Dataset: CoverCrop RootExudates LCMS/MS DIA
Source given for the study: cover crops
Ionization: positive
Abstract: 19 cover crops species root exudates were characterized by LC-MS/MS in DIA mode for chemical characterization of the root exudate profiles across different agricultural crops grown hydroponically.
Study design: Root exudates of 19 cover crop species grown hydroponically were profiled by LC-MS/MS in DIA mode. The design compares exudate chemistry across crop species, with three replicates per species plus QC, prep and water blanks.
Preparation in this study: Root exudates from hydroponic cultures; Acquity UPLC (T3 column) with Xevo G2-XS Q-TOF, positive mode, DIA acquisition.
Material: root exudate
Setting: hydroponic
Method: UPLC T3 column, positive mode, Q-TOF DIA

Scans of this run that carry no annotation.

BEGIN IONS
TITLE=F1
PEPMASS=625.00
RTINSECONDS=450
543.146 999
265.108 852
279.094 834
399.200 798
503.319 769
207.066 735
201.047 680
397.184 670
84.960 574
149.024 543
593.387 484
252.175 470
331.188 463
98.984 455
91.054 425
327.145 365
119.086 342
547.274 341
228.085 336
569.201 330
565.129 330
537.130 328
END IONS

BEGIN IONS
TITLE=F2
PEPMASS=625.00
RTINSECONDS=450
543.145 999
503.319 857
265.108 815
207.065 776
201.048 730
279.094 672
84.960 613
149.024 538
399.201 523
252.174 521
397.185 519
593.388 516
98.985 503
331.187 477
91.055 400
565.130 356
105.070 351
119.086 348
537.130 332
519.277 327
128.062 324
560.300 319
END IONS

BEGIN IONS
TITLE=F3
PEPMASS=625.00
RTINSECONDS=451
543.146 999
503.319 927
265.108 760
279.094 739
429.190 721
201.047 699
207.066 670
331.188 619
84.960 550
149.024 504
252.175 470
593.386 465
357.169 452
91.054 405
565.129 389
98.984 372
537.131 362
128.063 358
597.358 322
115.054 319
397.182 316
519.280 309
END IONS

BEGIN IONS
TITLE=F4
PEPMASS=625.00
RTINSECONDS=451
429.189 999
503.319 666
543.146 605
357.168 523
279.094 501
331.188 501
201.047 466
265.108 446
207.065 407
84.960 405
149.024 314
397.185 290
252.175 265
91.055 264
128.063 238
565.128 236
597.353 228
593.386 224
430.192 219
537.128 208
115.054 200
333.204 193
END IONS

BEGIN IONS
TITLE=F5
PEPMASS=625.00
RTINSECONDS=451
429.189 999
357.168 470
503.318 437
543.146 400
331.188 376
279.094 319
84.960 302
397.185 283
207.066 274
201.047 267
583.308 264
265.108 264
430.195 231
91.055 200
593.387 178
149.023 176
115.056 163
565.129 155
560.298 152
519.276 148
128.063 148
335.221 145
END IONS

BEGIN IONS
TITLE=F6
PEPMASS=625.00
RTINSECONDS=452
429.189 999
583.309 416
357.168 396
503.319 377
331.188 350
397.184 317
543.147 304
279.094 260
201.047 243
430.194 241
84.960 240
207.066 234
265.108 222
91.054 194
149.024 165
437.233 147
115.055 138
560.296 137
469.222 136
519.279 129
133.087 125
435.273 124
END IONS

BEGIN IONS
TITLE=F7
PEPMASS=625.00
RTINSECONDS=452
429.189 999
583.309 545
503.319 394
397.184 379
279.094 376
357.169 376
543.147 354
331.188 348
201.047 306
84.960 302
207.065 260
265.108 214
430.193 210
91.054 205
560.296 177
149.024 172
105.071 164
399.198 163
584.311 163
435.272 154
469.220 152
115.054 149
END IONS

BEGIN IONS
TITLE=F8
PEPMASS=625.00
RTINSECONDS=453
429.189 999
583.308 834
503.318 658
543.146 608
279.095 590
84.960 523
201.047 510
331.188 467
207.066 464
397.184 441
265.107 412
357.168 370
91.055 327
560.297 311
149.024 307
399.198 304
509.307 273
582.311 260
584.312 245
200.202 242
105.070 242
469.221 239
END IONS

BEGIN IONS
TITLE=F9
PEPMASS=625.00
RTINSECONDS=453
543.147 999
583.309 860
503.319 772
201.047 735
429.189 685
279.094 675
207.065 669
84.960 657
265.108 591
399.198 477
509.308 470
200.202 468
331.188 458
149.024 447
91.055 410
397.184 406
105.071 389
591.302 373
565.129 365
519.275 362
609.158 360
537.130 356
END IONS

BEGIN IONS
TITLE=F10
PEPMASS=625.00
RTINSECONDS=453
543.146 999
279.095 611
207.066 587
583.307 569
503.318 564
201.048 559
265.107 526
591.298 511
84.960 507
509.307 496
399.201 494
609.158 486
539.214 441
149.024 391
200.202 359
565.129 358
537.131 356
466.280 341
560.299 320
582.312 316
91.054 312
435.029 299
END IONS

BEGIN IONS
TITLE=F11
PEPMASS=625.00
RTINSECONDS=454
543.146 999
399.200 808
339.123 752
539.213 693
207.066 638
591.300 635
609.160 588
279.095 566
84.960 537
201.047 536
265.108 513
503.319 506
466.278 496
333.105 443
149.023 395
583.310 382
509.308 360
435.029 358
537.131 350
565.128 341
91.054 328
229.048 325
END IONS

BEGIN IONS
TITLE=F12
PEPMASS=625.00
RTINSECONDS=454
339.122 999
399.199 978
333.106 699
539.213 639
543.146 602
207.066 498
466.279 492
279.095 467
609.159 461
265.108 439
591.300 416
201.048 413
149.024 344
84.960 339
503.319 291
91.055 280
465.280 270
565.130 260
229.047 249
435.028 241
537.131 229
115.056 225
END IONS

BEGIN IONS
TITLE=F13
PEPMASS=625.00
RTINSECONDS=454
339.122 999
399.200 966
333.105 671
539.212 455
207.066 387
609.160 360
543.147 352
279.095 334
265.107 317
201.048 313
84.960 312
466.281 294
591.300 236
149.024 228
91.055 200
254.248 175
503.319 172
400.202 167
395.167 164
236.144 163
128.063 156
465.283 155
END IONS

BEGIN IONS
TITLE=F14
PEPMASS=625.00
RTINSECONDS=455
339.122 999
399.200 899
333.105 697
539.211 351
201.048 346
207.066 322
279.094 315
609.159 302
543.146 291
84.960 281
265.108 279
254.248 259
149.023 209
236.143 196
400.204 193
91.054 170
295.131 168
409.186 159
105.071 155
466.278 153
128.063 153
411.143 148
END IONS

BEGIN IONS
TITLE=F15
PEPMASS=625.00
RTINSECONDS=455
339.122 999
399.200 794
333.105 661
265.108 364
207.066 347
236.144 331
279.095 327
609.160 319
539.214 315
84.960 308
201.048 304
254.248 288
409.185 268
411.145 259
295.133 257
543.147 256
149.024 223
91.055 222
105.071 170
400.203 159
221.122 159
582.309 158
END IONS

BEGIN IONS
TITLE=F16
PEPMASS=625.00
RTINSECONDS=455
339.122 999
399.200 713
333.105 673
236.143 624
279.095 574
409.185 528
201.048 503
207.066 468
265.108 468
84.960 448
609.158 435
539.214 415
411.144 378
295.131 364
91.055 322
543.149 304
582.311 301
149.024 298
254.249 260
105.071 246
349.198 240
221.119 239
END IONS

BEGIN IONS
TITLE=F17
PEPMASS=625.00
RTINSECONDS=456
236.144 999
409.184 806
339.122 665
207.066 519
84.960 505
265.108 496
201.047 479
333.105 471
609.158 460
411.144 449
279.094 438
399.201 397
91.055 351
543.147 341
149.023 330
145.102 326
295.130 317
539.215 309
221.120 308
119.086 279
105.070 270
604.325 269
END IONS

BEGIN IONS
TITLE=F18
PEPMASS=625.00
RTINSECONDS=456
409.184 999
236.144 905
145.101 585
279.094 508
201.047 494
265.108 469
207.066 455
609.159 417
84.960 401
339.122 372
299.200 322
91.055 304
149.024 293
411.144 282
543.146 258
119.086 248
221.119 248
105.070 242
410.188 236
295.132 236
582.312 225
333.105 222
END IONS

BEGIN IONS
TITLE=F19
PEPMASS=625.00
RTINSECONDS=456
409.184 999
145.101 871
236.144 654
299.201 602
207.066 403
279.094 374
265.108 358
84.960 319
201.047 310
609.160 246
91.054 237
149.024 229
543.148 224
221.121 220
119.086 213
105.070 207
397.185 197
410.187 188
582.310 176
115.054 171
133.100 171
563.305 166
END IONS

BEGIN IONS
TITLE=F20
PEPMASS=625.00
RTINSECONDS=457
145.102 999
299.201 745
409.183 716
236.144 363
397.185 333
279.095 306
201.047 278
84.960 267
265.107 251
207.065 250
91.055 186
543.147 183
609.160 167
410.188 164
149.024 157
105.070 154
119.086 144
115.055 143
221.120 139
128.062 129
131.086 128
582.310 124
END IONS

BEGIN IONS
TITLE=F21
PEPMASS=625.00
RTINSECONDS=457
145.102 999
299.202 716
409.184 568
397.184 461
279.095 230
207.067 229
565.345 229
236.145 226
84.960 212
201.047 201
265.108 199
300.204 155
543.147 153
91.054 145
115.055 135
553.334 135
105.070 131
119.087 130
131.086 122
351.208 120
128.063 120
149.024 119
END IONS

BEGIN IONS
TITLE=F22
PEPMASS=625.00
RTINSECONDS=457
145.102 999
565.346 907
397.185 754
299.202 736
409.184 516
566.348 259
611.306 256
279.094 246
265.107 242
207.066 234
201.047 232
351.207 226
84.960 224
91.055 182
553.229 170
105.070 166
553.335 159
543.146 155
300.204 154
119.086 152
236.143 150
398.190 144
END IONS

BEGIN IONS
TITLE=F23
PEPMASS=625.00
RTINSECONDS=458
565.346 999
397.184 452
611.303 413
145.101 354
566.349 296
299.201 234
409.184 200
553.229 145
351.205 141
483.343 139
612.308 134
437.338 133
201.047 121
265.108 118
207.066 109
279.094 105
320.259 104
84.960 103
91.054 92
398.188 89
553.331 87
105.070 84
END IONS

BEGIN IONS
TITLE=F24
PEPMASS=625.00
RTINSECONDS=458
565.346 999
611.305 596
397.185 296
566.349 290
612.308 188
483.344 133
437.337 125
145.101 124
553.227 122
320.259 102
351.205 101
409.185 88
299.201 88
505.325 84
201.047 83
279.093 82
338.269 76
207.066 76
265.107 74
84.960 70
581.316 69
91.054 59
END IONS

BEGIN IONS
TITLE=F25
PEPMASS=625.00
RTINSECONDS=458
565.346 999
611.305 866
566.350 287
612.308 266
397.184 247
483.343 133
437.338 127
553.228 113
320.259 94
265.108 88
201.048 85
207.067 84
279.094 80
505.324 78
145.101 77
351.206 76
338.269 75
84.960 74
613.310 68
581.315 66
409.183 63
266.192 62
END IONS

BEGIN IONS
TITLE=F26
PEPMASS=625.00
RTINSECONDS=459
611.304 999
565.346 735
612.308 288
397.184 227
566.349 208
483.344 102
279.094 97
266.191 97
437.337 92
84.960 90
553.227 89
265.108 87
207.066 87
201.047 85
320.260 72
613.308 71
331.188 68
351.205 68
411.142 66
401.216 66
279.134 64
91.054 60
END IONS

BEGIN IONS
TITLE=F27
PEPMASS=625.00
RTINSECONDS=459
611.305 999
565.347 476
397.185 300
612.309 287
266.192 149
207.066 133
566.350 127
201.048 126
279.094 112
265.108 108
84.960 105
413.126 103
331.189 101
411.144 97
229.051 93
401.216 93
613.313 86
149.024 84
91.055 81
304.190 80
553.230 76
357.205 72
END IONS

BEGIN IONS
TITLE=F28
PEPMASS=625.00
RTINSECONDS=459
611.304 999
397.184 495
612.308 333
565.346 311
229.052 275
207.066 262
266.191 257
413.124 252
201.048 192
279.094 177
331.189 169
149.024 169
84.960 166
265.108 166
411.144 159
304.190 145
453.189 134
425.181 118
91.055 116
398.189 107
613.313 97
509.309 96
END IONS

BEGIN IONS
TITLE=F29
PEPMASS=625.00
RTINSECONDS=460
397.184 999
611.305 936
229.052 687
413.124 638
207.066 501
266.191 416
149.024 354
201.047 338
84.960 324
279.094 322
453.190 310
612.308 300
425.179 298
265.108 283
331.188 245
411.144 240
91.055 237
304.190 214
398.189 201
565.344 197
105.070 174
347.182 164
END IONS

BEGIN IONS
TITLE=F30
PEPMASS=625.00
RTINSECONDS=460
397.184 999
229.053 684
413.124 635
207.066 446
425.179 348
611.305 337
279.095 314
266.191 312
399.199 295
149.024 280
84.960 275
201.047 275
265.107 245
347.183 223
453.188 214
398.189 199
91.055 188
331.189 178
414.130 151
435.109 150
105.070 142
623.332 141
END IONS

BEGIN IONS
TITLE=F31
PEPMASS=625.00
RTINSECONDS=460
397.184 999
229.054 660
399.199 641
413.124 573
425.179 431
207.066 403
279.094 303
149.024 283
347.184 264
201.047 254
84.960 231
266.192 203
265.108 191
409.184 173
398.188 158
453.187 150
91.054 150
611.304 144
268.206 142
601.315 136
623.332 135
105.070 133
END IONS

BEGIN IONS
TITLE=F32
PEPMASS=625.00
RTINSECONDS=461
399.199 999
397.184 661
229.053 360
413.123 342
207.066 239
425.179 223
400.203 181
149.024 166
201.047 165
347.183 163
409.183 157
84.960 150
279.095 147
265.107 127
398.188 122
266.190 95
329.136 92
91.055 88
515.228 86
355.082 86
163.111 84
115.055 81
END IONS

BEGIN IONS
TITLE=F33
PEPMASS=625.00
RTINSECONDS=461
399.199 999
397.184 299
400.203 189
329.137 183
413.124 144
229.052 126
409.184 112
207.066 97
279.094 75
425.179 72
201.047 71
283.116 70
149.023 70
84.960 66
347.184 55
398.186 53
105.034 52
129.019 51
163.112 48
265.107 48
343.137 47
401.205 47
END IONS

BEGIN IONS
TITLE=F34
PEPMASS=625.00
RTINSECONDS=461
399.199 999
329.137 308
400.203 188
397.184 135
409.185 79
105.034 72
283.116 70
413.124 69
229.054 67
330.140 56
207.065 52
129.019 50
343.137 45
84.960 38
401.204 37
149.024 36
201.048 35
358.234 32
279.095 32
327.142 32
185.082 30
91.055 30
END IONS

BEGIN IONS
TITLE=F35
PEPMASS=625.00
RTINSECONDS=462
399.199 999
329.136 504
400.202 203
105.034 117
330.140 100
283.116 72
397.184 71
409.184 57
129.019 57
343.137 42
413.124 41
207.066 39
229.052 34
185.082 34
399.401 34
401.205 33
327.143 32
77.039 31
358.235 30
141.070 27
201.047 25
279.095 25
END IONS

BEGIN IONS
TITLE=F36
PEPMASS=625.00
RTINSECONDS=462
399.199 999
329.137 755
400.203 202
105.034 188
330.140 156
283.116 75
129.019 65
77.039 51
343.137 45
141.070 45
409.184 43
397.184 42
128.062 38
399.402 38
169.101 38
154.077 37
207.065 33
401.205 33
185.081 33
173.058 33
327.142 31
153.070 30
END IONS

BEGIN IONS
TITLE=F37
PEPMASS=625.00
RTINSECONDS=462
399.200 999
329.137 982
105.034 306
330.140 232
400.203 197
141.070 79
77.039 76
283.116 69
154.078 63
169.101 62
128.062 62
129.019 61
173.057 50
153.070 49
343.137 49
115.055 45
329.320 44
215.107 39
152.063 37
399.401 37
129.070 37
143.085 36
END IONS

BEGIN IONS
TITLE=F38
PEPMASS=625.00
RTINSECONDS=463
329.137 999
399.199 627
105.034 278
330.141 176
400.203 122
141.070 77
77.039 73
154.078 66
169.101 62
128.062 61
153.070 51
173.058 49
115.055 43
283.116 40
215.107 38
152.062 38
171.117 37
129.069 36
323.146 36
343.137 34
143.085 33
91.054 32
END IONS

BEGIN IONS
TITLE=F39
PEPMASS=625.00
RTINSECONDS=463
329.137 999
399.199 374
105.034 245
330.140 195
141.070 72
77.039 67
400.203 66
154.078 61
169.102 57
128.062 56
323.147 51
153.070 50
173.058 45
115.055 41
171.117 38
152.062 36
129.069 34
91.055 33
215.107 32
143.085 31
179.086 26
197.097 25
END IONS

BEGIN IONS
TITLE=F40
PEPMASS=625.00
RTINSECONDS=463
329.138 999
399.199 413
105.034 348
330.140 274
141.071 109
323.147 102
77.039 93
154.078 89
169.101 85
128.062 82
153.070 75
400.204 74
173.058 64
115.055 63
171.117 60
329.320 54
129.070 52
152.063 52
215.107 51
91.055 48
143.086 45
179.087 39
END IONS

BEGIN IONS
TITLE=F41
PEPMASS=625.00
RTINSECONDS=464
329.137 999
399.199 448
105.034 341
330.140 249
323.147 132
141.070 110
77.039 90
154.078 88
169.102 85
128.062 85
400.203 80
153.070 71
171.117 65
115.055 64
173.058 59
129.070 50
215.107 50
91.054 49
152.062 48
329.320 48
163.058 48
143.085 46
END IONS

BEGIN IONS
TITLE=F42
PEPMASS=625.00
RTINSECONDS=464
329.137 999
399.199 642
105.034 309
330.140 215
323.147 153
400.203 118
141.070 102
154.078 84
77.039 81
128.062 81
169.101 81
153.070 66
115.055 62
171.116 57
173.058 51
152.063 51
163.059 49
91.054 49
129.070 49
143.086 46
177.074 46
215.107 44
END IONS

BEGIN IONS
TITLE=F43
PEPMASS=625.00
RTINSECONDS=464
399.200 999
329.137 961
105.034 274
400.203 188
330.140 176
323.147 147
141.070 91
169.102 78
77.039 73
154.077 73
128.062 71
115.054 60
153.070 59
171.117 57
343.138 56
173.058 50
91.055 49
207.066 49
129.070 46
215.108 44
177.075 44
163.059 43
END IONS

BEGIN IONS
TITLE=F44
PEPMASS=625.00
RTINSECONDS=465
399.200 999
329.137 581
400.203 188
105.034 158
330.140 99
323.147 87
141.070 56
343.138 52
128.062 45
169.101 42
583.238 42
77.039 41
154.078 40
207.066 40
115.055 37
297.133 36
171.117 36
153.070 34
399.402 33
91.055 31
401.206 31
327.142 31
END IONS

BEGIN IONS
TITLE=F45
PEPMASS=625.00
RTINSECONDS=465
399.200 999
329.137 330
400.203 185
105.034 85
583.238 70
330.140 57
323.148 54
343.138 52
297.138 48
207.066 42
327.143 40
141.070 38
569.202 35
128.063 35
401.205 33
397.188 32
399.402 31
139.003 30
279.095 29
115.055 29
84.960 28
313.145 28
END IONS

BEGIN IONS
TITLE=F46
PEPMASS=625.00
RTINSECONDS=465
399.200 999
329.137 204
400.203 182
583.238 136
327.142 66
313.142 61
105.034 53
207.066 49
343.138 49
569.200 49
297.139 48
397.187 39
279.094 38
201.047 36
84.960 35
584.243 35
323.148 35
617.186 34
128.063 34
330.140 34
425.178 33
265.109 33
END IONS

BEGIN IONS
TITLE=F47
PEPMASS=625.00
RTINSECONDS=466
399.199 999
583.238 247
400.203 181
327.143 139
329.137 132
313.143 117
569.200 78
397.187 74
584.243 68
207.066 65
425.181 64
265.109 56
201.047 54
279.095 52
617.185 52
297.139 52
84.960 51
91.055 43
357.206 42
128.062 42
343.138 40
115.055 36
END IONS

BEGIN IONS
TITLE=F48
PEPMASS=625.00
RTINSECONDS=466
399.200 999
583.239 380
327.142 265
313.143 189
400.203 186
397.185 120
302.306 112
584.242 108
425.180 100
569.201 90
329.137 88
207.067 86
279.095 81
84.960 74
265.109 74
617.185 74
201.048 72
357.205 60
91.054 53
128.063 50
105.071 48
149.025 46
END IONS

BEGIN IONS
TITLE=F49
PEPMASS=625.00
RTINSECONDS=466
399.199 999
583.238 468
302.306 428
327.142 422
313.142 270
400.203 166
397.185 161
584.242 143
425.179 125
279.094 112
207.066 111
329.137 107
84.960 103
201.047 98
569.199 98
265.109 97
219.175 97
617.184 86
357.204 78
303.310 77
91.054 71
128.063 66
END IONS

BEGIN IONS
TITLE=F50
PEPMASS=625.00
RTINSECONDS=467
399.200 999
302.306 821
327.142 517
583.238 483
313.142 322
400.204 186
397.185 172
329.138 168
303.309 156
584.243 140
219.175 136
84.960 131
265.109 129
207.066 126
279.095 120
201.047 115
617.186 112
569.199 110
91.055 102
425.180 95
409.186 92
128.063 87
END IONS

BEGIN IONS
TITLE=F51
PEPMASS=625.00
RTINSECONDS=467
399.199 999
302.306 996
327.142 659
329.137 406
583.238 393
313.142 345
303.310 192
323.147 166
207.067 161
265.108 161
400.203 160
279.094 151
397.184 150
201.047 143
84.960 135
617.186 131
409.185 130
219.175 126
91.055 117
584.242 104
128.063 102
328.146 97
END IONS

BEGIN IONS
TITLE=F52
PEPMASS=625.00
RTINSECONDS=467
399.199 999
329.137 897
302.306 797
327.142 760
323.147 256
313.142 250
583.239 249
400.203 197
207.066 197
265.108 189
155.085 158
409.184 156
279.094 154
105.034 152
201.047 142
330.141 139
303.310 139
84.960 135
617.185 133
91.055 132
576.436 128
129.070 125
END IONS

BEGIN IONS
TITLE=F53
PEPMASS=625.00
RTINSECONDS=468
329.137 999
399.200 757
327.142 587
302.306 360
323.147 220
105.034 195
330.140 182
155.086 181
265.108 163
289.115 151
400.203 145
207.066 134
313.143 127
576.435 126
128.062 117
115.055 116
409.185 114
201.047 108
153.070 108
129.070 107
279.094 106
91.055 106
END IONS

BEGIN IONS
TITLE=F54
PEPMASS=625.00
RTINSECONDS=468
329.137 999
399.199 581
327.142 421
289.115 234
155.085 186
330.140 177
105.034 173
295.132 156
323.147 152
265.108 134
302.306 125
129.070 121
207.066 109
400.202 101
128.062 96
153.069 95
258.280 95
115.054 89
576.435 83
279.095 81
215.092 81
91.055 80
END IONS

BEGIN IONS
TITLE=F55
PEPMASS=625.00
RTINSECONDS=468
329.137 999
399.200 483
289.115 334
327.142 321
105.034 209
155.086 203
295.132 202
330.140 176
258.280 159
265.108 149
215.092 119
567.274 116
207.066 115
323.148 114
129.069 110
128.062 98
153.070 97
400.204 93
115.055 92
453.116 82
77.039 81
279.094 80
END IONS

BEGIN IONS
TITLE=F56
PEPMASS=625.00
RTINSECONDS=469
329.136 999
399.199 466
289.115 456
295.132 287
327.142 268
105.034 227
258.280 222
155.086 213
265.108 199
567.275 195
330.140 185
215.092 157
207.066 143
129.070 132
279.094 109
128.062 107
153.070 103
453.116 100
115.054 95
201.047 93
149.024 91
323.147 91
END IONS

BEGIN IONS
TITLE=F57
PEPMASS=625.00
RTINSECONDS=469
329.136 999
289.115 657
399.199 455
295.132 408
265.108 283
258.280 269
567.274 267
215.092 234
327.142 233
105.034 228
155.085 223
207.066 191
330.140 190
453.116 153
201.047 147
601.132 138
149.025 138
279.094 129
129.070 122
128.062 119
561.260 116
609.160 115
END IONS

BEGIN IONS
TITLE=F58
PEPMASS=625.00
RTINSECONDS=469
289.115 999
329.136 945
295.132 614
265.108 462
399.199 446
567.275 400
215.092 385
207.066 317
258.280 284
453.117 260
601.132 227
149.024 226
279.094 216
155.086 211
327.143 207
105.034 204
201.047 200
425.179 195
561.259 192
273.138 174
330.140 170
413.124 154
END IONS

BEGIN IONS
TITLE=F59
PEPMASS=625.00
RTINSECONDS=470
289.115 999
295.132 657
329.136 526
265.107 481
215.092 427
567.274 383
207.066 366
399.200 295
453.116 283
601.132 264
279.094 252
201.047 241
149.024 235
425.179 220
597.255 201
268.264 197
561.258 187
273.137 176
258.279 156
413.123 156
84.960 153
609.159 152
END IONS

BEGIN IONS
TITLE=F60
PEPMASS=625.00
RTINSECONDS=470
289.116 999
295.132 606
265.108 495
215.092 423
567.275 350
207.066 333
453.116 277
597.255 268
329.138 258
149.024 255
597.325 249
279.094 228
201.047 227
601.132 201
268.264 200
425.181 194
399.198 184
609.159 180
273.137 172
561.261 167
413.125 159
367.210 156
END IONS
